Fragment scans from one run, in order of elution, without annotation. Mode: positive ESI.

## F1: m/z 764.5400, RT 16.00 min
mz = 746.4488 708.4956 690.4744 610.6345 592.5127 591.5959 570.5266 569.6378 522.3845 493.2914 448.2712 194.9416
I(rel) = 6 4 5 9 97 3 82 4 5 4 3 100

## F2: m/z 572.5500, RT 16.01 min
mz = 497.5129 329.3259 328.3528 274.3027 273.3150 272.2710 255.2698 254.2500 226.2083 225.1544 151.1452 150.1259 149.0632 137.0839 136.0420 134.9486 123.0495 121.0524
I(rel) = 22 18 11 10 100 92 20 22 35 49 5 5 9 6 7 14 7 5

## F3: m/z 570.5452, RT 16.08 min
mz = 514.5137 497.4613 496.4588 329.3111 328.2771 273.2496 272.2673 254.2440 226.1937 225.1397 207.2410 172.1398 163.1479 151.0840 149.0378 137.0594 135.0168 123.0006
I(rel) = 4 5 12 4 14 20 100 21 10 41 4 3 4 4 6 5 8 5

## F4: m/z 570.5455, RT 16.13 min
mz = 553.3992 514.5547 496.5247 328.3698 273.3257 225.2564 207.1437 173.0871 172.0530 163.1818 151.1649 149.1639 144.0901 137.1512 134.9904 125.0981 123.0452 121.0562
I(rel) = 7 6 28 29 6 100 6 6 8 8 5 9 6 13 13 6 10 7

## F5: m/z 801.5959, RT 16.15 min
mz = 755.5226 713.3996 652.3336 636.3523 635.3922 634.3290 608.3490 607.3308 606.3795 592.3094 536.2499 523.1893 464.2153 463.1868 425.2144 340.9878 221.9969 183.9443
I(rel) = 31 5 49 100 25 13 8 86 19 19 6 61 6 9 7 7 13 62

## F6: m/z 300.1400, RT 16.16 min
mz = 283.1530 282.0094 281.2400 268.2400 258.1079 250.2982 244.2347 241.8489 240.9784 240.1743 237.2477 223.1798 215.9893 184.2264 168.0404 158.8312 131.0723 123.0215
I(rel) = 100 83 9 7 10 10 6 6 20 90 7 7 10 7 24 7 6 6

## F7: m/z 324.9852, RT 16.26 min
mz = 308.1108 307.2472 306.2374 293.2378 289.2441 285.1258 279.2259 267.1410 265.1195 251.1754 224.2018 223.2171 197.1615 193.1463 164.9407 139.0623 127.0968 123.0821
I(rel) = 8 100 35 7 11 6 13 13 30 7 6 10 6 9 8 7 8 10

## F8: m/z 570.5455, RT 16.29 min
mz = 553.3269 514.3351 496.5172 371.1780 328.3540 272.1991 271.2462 254.2023 225.1176 207.0986 172.1827 158.1001 151.0619 149.0374 137.0713 135.0114 122.9763 120.9912
I(rel) = 13 4 9 6 14 100 6 28 57 6 8 5 4 7 6 12 5 7

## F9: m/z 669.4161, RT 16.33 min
mz = 654.3676 652.6624 651.4483 650.6774 638.2561 623.3726 613.2398 612.4332 611.4294 610.8234 573.6281 572.8215 571.5865 557.2025 548.3163 425.3289 408.2899 369.2698
I(rel) = 3 7 11 3 9 8 29 5 100 16 4 8 4 4 4 5 4 3

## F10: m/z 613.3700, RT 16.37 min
mz = 613.3715 557.3087 556.3058 501.2458 500.2429 499.2389 445.1828 444.1807
I(rel) = 2 30 7 100 51 6 10 7

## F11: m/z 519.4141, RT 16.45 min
mz = 511.6662 502.3737 501.4427 484.2618 477.4079 475.4774 473.3111 461.3003 460.0231 459.1509 457.4767 434.1001 431.3627 399.3278 384.0587 371.3254 349.3853 255.2453
I(rel) = 5 12 100 5 5 8 5 11 6 20 6 5 8 5 5 5 6 5

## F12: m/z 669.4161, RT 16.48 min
mz = 652.4205 651.4786 623.5874 616.6539 613.2701 611.3868 607.7330 587.4232 556.5031 519.2650 453.0913 425.1387 403.1107 402.4792 379.2564 369.1909 361.3492 339.2747
I(rel) = 13 7 13 5 27 100 7 8 6 7 8 15 6 9 6 12 11 7

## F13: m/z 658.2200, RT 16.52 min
mz = 313.0948 311.0973 239.0757 238.0798 237.0792 163.0604
I(rel) = 5 5 44 31 100 6

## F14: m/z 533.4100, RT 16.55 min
mz = 515.3581 514.2518 347.2175 346.2288 345.2186 293.1784 292.1897 291.1903 275.1778 274.2053 273.1983 185.1867 167.1722 125.0590 123.0422 112.0879 111.0638 97.0548
I(rel) = 63 25 100 62 28 29 18 11 34 20 16 5 4 7 2 4 11 3

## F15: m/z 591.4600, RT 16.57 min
mz = 582.4219 574.3251 573.3306 555.3928 545.3129 535.1805 533.4293 532.4669 531.3289 506.2638 503.3621 487.4355 473.5385 461.3451 449.2800 385.2458 329.0688 313.2963
I(rel) = 10 51 83 12 7 16 100 35 23 7 11 6 6 7 7 8 6 9

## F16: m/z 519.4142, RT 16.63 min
mz = 502.3514 501.4310 483.2855 476.1236 462.2424 461.3729 460.0876 459.2007 445.3172 443.3245 434.9156 431.3160 425.3700 405.3450 393.0670 371.1420 365.2663 136.9530
I(rel) = 11 100 11 6 7 18 8 22 9 6 5 9 6 6 7 10 9 5

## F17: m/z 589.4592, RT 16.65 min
mz = 571.3574 554.0948 545.3960 533.2291 531.4238 530.5905 529.2822 528.5183 505.2820 504.1316 501.5207 495.4435 493.4217 491.2826 459.3444 453.9484 270.2045 174.0483
I(rel) = 26 6 3 4 100 5 8 4 3 3 5 5 2 3 5 2 5 3

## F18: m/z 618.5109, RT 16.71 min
mz = 610.0905 609.1385 601.4813 600.5131 599.8759 583.4153 582.4988 560.3184 559.3886 558.4218 557.4804 544.2955 533.8818 532.9564 531.3267 518.5668 516.2211 306.8282
I(rel) = 11 8 24 51 40 5 9 16 25 29 10 10 13 21 100 6 6 18

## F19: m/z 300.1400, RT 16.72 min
mz = 283.1569 282.0558 280.2769 277.9244 266.2769 263.1279 258.1044 254.2655 253.1172 241.0937 240.0543 215.0753 211.1231 177.1511 170.1206 142.0893 138.0853 136.9310
I(rel) = 100 95 8 13 17 9 9 6 9 29 39 10 10 6 17 13 9 10

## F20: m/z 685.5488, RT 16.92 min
mz = 668.4266 667.5677 570.4493
I(rel) = 30 7 100

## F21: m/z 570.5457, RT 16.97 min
mz = 553.4481 514.5884 496.5509 371.2514 328.3984 310.3669 299.2566 272.2712 225.1900 207.1999 172.1945 151.0658 149.0869 137.0110 135.0060 125.0308 123.0697 121.0935
I(rel) = 12 4 12 3 17 3 3 100 45 6 5 3 7 6 10 3 5 5

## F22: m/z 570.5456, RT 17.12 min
mz = 553.4856 552.5353 496.5201 371.3627 328.3432 299.2066 283.3117 272.2975 254.2906 225.1776 207.1948 153.1017 151.1330 149.0749 137.1183 134.9884 123.1040 121.0727
I(rel) = 17 6 11 6 20 6 3 100 29 46 4 4 4 6 5 13 4 5

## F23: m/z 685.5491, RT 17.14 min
mz = 668.4670 667.6052 591.2768 570.5023
I(rel) = 25 11 3 100

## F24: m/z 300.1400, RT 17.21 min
mz = 290.6803 283.2619 282.3333 276.9577 259.1369 258.2184 241.9678 241.0509 240.1002 228.2820 211.8549 194.1584 158.8286 156.9890 155.1602 141.1773 123.9049 99.0939
I(rel) = 21 100 25 15 27 15 10 74 42 9 9 10 19 12 7 7 7 20

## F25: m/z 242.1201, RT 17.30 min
mz = 233.7349 225.1345 224.1687 207.0451 206.0408 199.9627 198.1520 197.1858 196.1331 181.9480 163.9622 156.9492 136.9436 128.0103 122.0105 114.0397 102.0661 81.0947
I(rel) = 11 15 100 8 4 19 5 19 28 52 4 5 6 6 5 9 7 7

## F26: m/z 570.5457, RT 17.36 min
mz = 553.3475 552.3624 514.4103 496.4536 371.1431 328.2511 299.2620 273.2784 272.2190 271.2296 254.1799 225.1056 207.0490 158.1192 149.0780 137.1144 135.0011 122.9813
I(rel) = 48 11 6 12 17 18 7 5 100 6 25 53 4 4 8 5 14 5

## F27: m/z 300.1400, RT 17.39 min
mz = 283.2774 282.2623 265.0854 259.0065 247.1546 241.2596 240.1667 237.1076 225.0042 224.1412 181.0952 179.1645 165.0396 158.8063 150.0473 147.0510 111.1187 105.9896
I(rel) = 100 53 7 29 11 24 57 14 9 7 8 6 18 9 12 9 9 7

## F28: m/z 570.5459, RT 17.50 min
mz = 553.3889 552.3633 510.3396 496.4827 486.0840 413.2530 371.2767 328.3073 299.2222 283.1644 272.2691 254.2462 225.1627 207.1570 149.0089 137.0465 135.0327 123.0497
I(rel) = 68 19 7 13 6 7 20 19 8 6 100 22 48 6 7 7 9 9

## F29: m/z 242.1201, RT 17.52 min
mz = 225.1575 224.1447 207.0730 200.9890 200.1093 197.1136 196.0260 184.2134 183.1066 182.1709 181.1404 168.1691 165.0915 152.1680 133.1616 110.0952 109.1384 98.1081
I(rel) = 29 100 23 10 18 12 3 9 10 40 4 3 6 6 7 5 4 11

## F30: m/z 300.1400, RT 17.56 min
mz = 283.2714 282.1956 257.1523 243.2066 241.1548 240.0689 239.2244 214.8860 200.1949 184.1371 170.2160 167.1263 165.1337 152.0894 140.0777 109.0879 99.1224 74.0858
I(rel) = 100 44 10 5 11 16 4 16 6 9 7 4 4 6 4 6 9 5

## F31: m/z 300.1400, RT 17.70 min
mz = 283.1632 282.2262 265.2256 264.1255 259.0603 258.0022 254.1904 252.9634 240.9346 240.2558 214.8848 212.2229 205.1140 199.0051 176.1952 154.1192 151.9849 95.1136
I(rel) = 66 100 4 23 7 17 22 8 33 21 18 14 7 13 6 7 17 9

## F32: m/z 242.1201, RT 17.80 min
mz = 225.0196 224.1080 207.2432 201.0714 200.1032 198.1424 196.1392 186.1168 184.0505 183.1290 182.0077 179.2054 172.1348 168.8463 146.1211 142.1832 138.1366 127.9394
I(rel) = 57 100 11 7 13 21 10 8 11 13 57 16 12 11 5 10 5 8

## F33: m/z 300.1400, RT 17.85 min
mz = 283.2592 282.1962 265.1814 259.1040 258.2962 255.2914 254.2734 241.9723 241.0647 240.0926 239.1974 208.1116 168.1806 151.9743 143.0369 134.0048 130.0258 114.1009
I(rel) = 100 79 27 9 8 9 23 17 38 24 14 16 7 24 13 24 7 15

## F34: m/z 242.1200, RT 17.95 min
mz = 225.1955 224.1892 210.1860 206.1223 200.0225 198.2118 196.2393 183.1323 182.1132 181.1304 168.8952 142.0679 140.0871 138.1704 128.9197 122.0269 109.0862 80.9835
I(rel) = 26 100 3 10 32 9 7 5 71 3 17 4 8 3 4 6 3 13

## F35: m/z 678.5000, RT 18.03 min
mz = 537.4288 536.4871 535.4910
I(rel) = 100 15 12

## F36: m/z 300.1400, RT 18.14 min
mz = 283.2480 282.2455 277.0745 271.2037 265.3051 264.2766 256.2333 254.2028 251.2840 242.2614 241.1551 240.2134 239.2880 237.9004 221.1772 167.8954 159.1827 124.1655
I(rel) = 100 60 24 7 16 14 8 21 7 11 62 30 13 13 9 9 12 7

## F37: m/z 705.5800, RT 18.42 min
mz = 186.0776 185.0767 184.0731 124.9993
I(rel) = 11 29 100 2

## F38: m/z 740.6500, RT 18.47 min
mz = 722.6493 721.6413 186.0350 185.0561 184.0708
I(rel) = 13 3 9 24 100

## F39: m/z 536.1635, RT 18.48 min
mz = 503.1066 415.0365 359.0283 355.0693 344.9761 341.0173 326.9654 299.0613 281.0509 239.0951 225.0428 223.0635 221.0842 167.0553 149.0447 147.0655
I(rel) = 3 52 10 2 15 16 12 63 100 4 3 10 14 5 46 16

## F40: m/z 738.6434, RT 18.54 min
mz = 721.6968 720.5784 185.0270 184.0636
I(rel) = 14 2 15 100

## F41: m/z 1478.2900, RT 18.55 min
mz = 923.6449 922.6545 921.6506 753.7575 752.6473 740.6191 739.6461 738.6383 721.6992 720.6013
I(rel) = 43 61 25 5 3 55 100 58 4 2

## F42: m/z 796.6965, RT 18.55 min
mz = 701.5438 648.0865 619.4997 581.4964 522.3847 479.2888 463.3167 434.8797 426.2912 392.0288 352.1656 315.0952 313.0098 194.0213 184.0735 162.1042 104.1066 97.9096
I(rel) = 35 32 30 25 40 29 45 24 26 27 23 26 28 26 100 24 39 22

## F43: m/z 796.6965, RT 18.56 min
mz = 786.1011 779.6058 778.5834 777.5612 767.9377 761.5936 760.5833 738.5757 737.4241 702.7610 701.5637 672.5647 671.5172 613.5419 558.3544 523.3340 522.3759 463.3852
I(rel) = 32 39 97 31 25 40 48 74 100 38 27 62 28 63 39 57 49 31

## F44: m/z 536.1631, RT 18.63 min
mz = 503.1066 415.0363 359.0281 355.0704 344.9757 341.0171 326.9654 299.0611 281.0508 239.0941 225.0430 223.0635 221.0840 167.0552 149.0446 147.0654
I(rel) = 3 51 9 3 14 16 13 60 100 4 3 11 13 5 45 16

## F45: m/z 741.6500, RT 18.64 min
mz = 187.0809 186.0774 185.0767 184.0730 124.9996
I(rel) = 4 25 34 100 4

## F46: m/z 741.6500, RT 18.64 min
mz = 723.6181 187.0659 185.9975 184.9947 183.9895
I(rel) = 23 5 27 37 100

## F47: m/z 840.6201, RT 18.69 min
mz = 781.5173 755.5404 718.5242 696.4649 689.4273 621.4570 572.4745 556.5850 538.5731 526.3273 480.2913 479.2902 478.3348 465.4327 285.0164 225.1182 146.9813 118.0553
I(rel) = 73 57 56 50 22 34 54 52 27 100 37 35 31 23 25 21 44 23

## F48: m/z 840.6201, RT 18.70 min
mz = 831.4624 822.4926 808.7873 806.6069 805.5516 804.5693 793.4493 782.5887 781.5461 780.6288 760.6138 755.5065 718.5024 688.3469 655.6589 526.3191 504.5755 478.4220
I(rel) = 3 15 8 5 11 10 4 100 48 13 3 79 3 10 59 16 4 14

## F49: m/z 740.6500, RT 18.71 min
mz = 722.6858 186.0603 185.0392 184.0421
I(rel) = 17 11 28 100

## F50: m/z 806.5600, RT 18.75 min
mz = 806.5609 747.4843 746.4797 745.4747 623.4907 622.4876 621.4850 601.5090 600.5065 599.5012 490.2393 314.2763 313.2730 184.0730 147.9852 146.9816
I(rel) = 23 41 46 3 74 100 19 10 13 2 3 3 3 5 3 42

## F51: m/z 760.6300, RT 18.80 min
mz = 760.6288 701.5546 577.5615 555.5807 537.5690 186.0775 185.0767 184.0730 146.9816
I(rel) = 2 40 100 2 3 3 8 39 10

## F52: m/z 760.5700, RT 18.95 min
mz = 701.4591 577.5359 185.9864 184.9801 183.9996
I(rel) = 59 2 7 26 100

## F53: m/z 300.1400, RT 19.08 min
mz = 283.2823 282.2308 269.1464 265.1221 264.1217 254.2832 243.2936 241.9099 241.0974 240.1549 239.2473 212.0743 207.2203 204.1215 197.1897 166.0168 140.0237 99.0400
I(rel) = 100 55 11 8 18 11 21 32 39 15 8 7 8 12 8 9 10 7

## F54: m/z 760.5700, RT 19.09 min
mz = 701.5541 577.5615 186.0774 185.0766 184.0729 146.9818 124.9995
I(rel) = 12 25 9 24 100 3 3

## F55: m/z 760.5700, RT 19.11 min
mz = 701.4644 700.6759 577.4838 185.9683 184.9394 183.9374
I(rel) = 90 5 4 9 26 100

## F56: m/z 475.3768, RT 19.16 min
mz = 457.2968 419.2075 363.2268 321.1203 303.1086 302.0158 155.0509 148.9242 113.0450 99.0514 85.0919
I(rel) = 5 14 2 60 57 4 26 100 3 7 6

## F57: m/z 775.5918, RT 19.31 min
mz = 775.5947 717.5263 716.5209 593.5323 592.5284 571.5499 570.5471 474.2968 427.2219 272.2963 146.9816
I(rel) = 14 5 33 13 81 8 51 5 2 3 100

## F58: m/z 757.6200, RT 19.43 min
mz = 188.0161 186.9921 186.0266 185.0166 184.0014
I(rel) = 2 13 53 50 100

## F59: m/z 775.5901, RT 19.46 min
mz = 775.5941 716.5204 592.5282 591.5225 570.5468 474.2965 272.2964 225.2211 146.9816
I(rel) = 10 25 76 3 54 6 3 2 100

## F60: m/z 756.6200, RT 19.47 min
mz = 187.0808 186.0773 185.0765 184.0729 124.9995
I(rel) = 3 27 37 100 3

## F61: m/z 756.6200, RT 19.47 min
mz = 187.0161 186.0239 185.0428 184.0330
I(rel) = 3 21 35 100

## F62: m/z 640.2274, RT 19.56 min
mz = 519.0565 459.0620 445.0809 385.0177 370.9959 355.0679 310.9975 237.0112 206.9978
I(rel) = 3 4 2 6 13 4 16 100 3

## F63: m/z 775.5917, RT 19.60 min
mz = 775.5935 716.5201 592.5276 591.5219 570.5462 474.2959 272.2964 225.2208 146.9815
I(rel) = 9 24 76 2 51 5 3 2 100

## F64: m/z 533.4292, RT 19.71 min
mz = 524.8539 516.3069 515.3262 497.4749 491.1375 475.4711 474.3783 473.3394 471.3302 459.1864 445.4550 433.3821 403.3611 347.2631 343.2838 329.2300 293.2426 255.1936
I(rel) = 21 20 100 8 7 15 26 34 8 10 7 10 13 13 7 8 8 8

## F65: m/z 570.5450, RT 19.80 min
mz = 553.3279 496.4572 328.2842 272.2284 271.2428 254.2454 225.1724 207.1675 172.1596 163.0605 158.1392 153.0154 151.1420 149.1099 137.0811 135.0161 123.1387 120.9797
I(rel) = 3 12 17 100 5 20 43 5 4 2 4 4 2 6 6 11 5 3

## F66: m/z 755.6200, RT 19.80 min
mz = 513.3048 448.2813 186.0773 185.0766 184.0730 167.9796 124.9996
I(rel) = 3 3 9 23 100 2 3

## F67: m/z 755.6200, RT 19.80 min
mz = 712.4214 513.3071 466.1971 448.3076 186.0228 185.0150 184.0191
I(rel) = 3 13 3 4 8 22 100

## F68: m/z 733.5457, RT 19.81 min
mz = 733.5474 690.5043 610.5384 592.5279 570.5465 448.2809 419.2162 401.2059 272.2958 225.2210 164.0080 145.9976 120.9659
I(rel) = 8 27 4 100 99 10 3 4 4 3 95 5 49

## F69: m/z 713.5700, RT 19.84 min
mz = 572.5093 571.6003 570.5732
I(rel) = 100 17 11

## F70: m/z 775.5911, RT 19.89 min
mz = 775.5948 716.5202 592.5278 591.5219 570.5464 474.2959 386.2762 385.2729 272.2959 184.0728 146.9815
I(rel) = 14 33 86 2 56 5 5 4 3 4 100

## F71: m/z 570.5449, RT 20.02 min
mz = 553.3404 552.5771 514.4423 512.2961 511.2488 496.5143 371.1599 328.2697 273.2746 272.2301 271.2673 254.2294 225.1571 207.0766 151.1082 135.0456 123.0185 121.0900
I(rel) = 68 12 7 6 4 14 14 13 6 100 10 15 44 8 6 7 6 4

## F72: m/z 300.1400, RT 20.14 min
mz = 283.1839 282.2292 266.0182 259.0143 258.1394 254.1644 245.3020 241.9626 240.9931 240.0573 225.1282 218.9388 211.9579 200.1421 158.8199 151.0671 143.0638 114.0799
I(rel) = 100 68 8 14 10 13 18 12 46 32 12 9 18 9 13 11 13 15

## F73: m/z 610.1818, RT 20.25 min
mz = 489.0551 418.9943 415.0365 400.9839 355.0694 344.9762 326.9653 299.0612 285.0093 281.0509 266.9986 239.0948 225.0428 221.0841 149.0447 147.0654
I(rel) = 3 5 10 16 100 3 3 13 19 21 12 9 2 32 14 5

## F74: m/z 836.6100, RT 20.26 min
mz = 777.4448 776.5554 754.5645 580.2362 579.1898 479.3380 478.2827 185.9790 184.9709 183.9905
I(rel) = 2 5 4 21 13 18 15 4 16 100

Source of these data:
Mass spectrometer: LTQ Velos ETD
Run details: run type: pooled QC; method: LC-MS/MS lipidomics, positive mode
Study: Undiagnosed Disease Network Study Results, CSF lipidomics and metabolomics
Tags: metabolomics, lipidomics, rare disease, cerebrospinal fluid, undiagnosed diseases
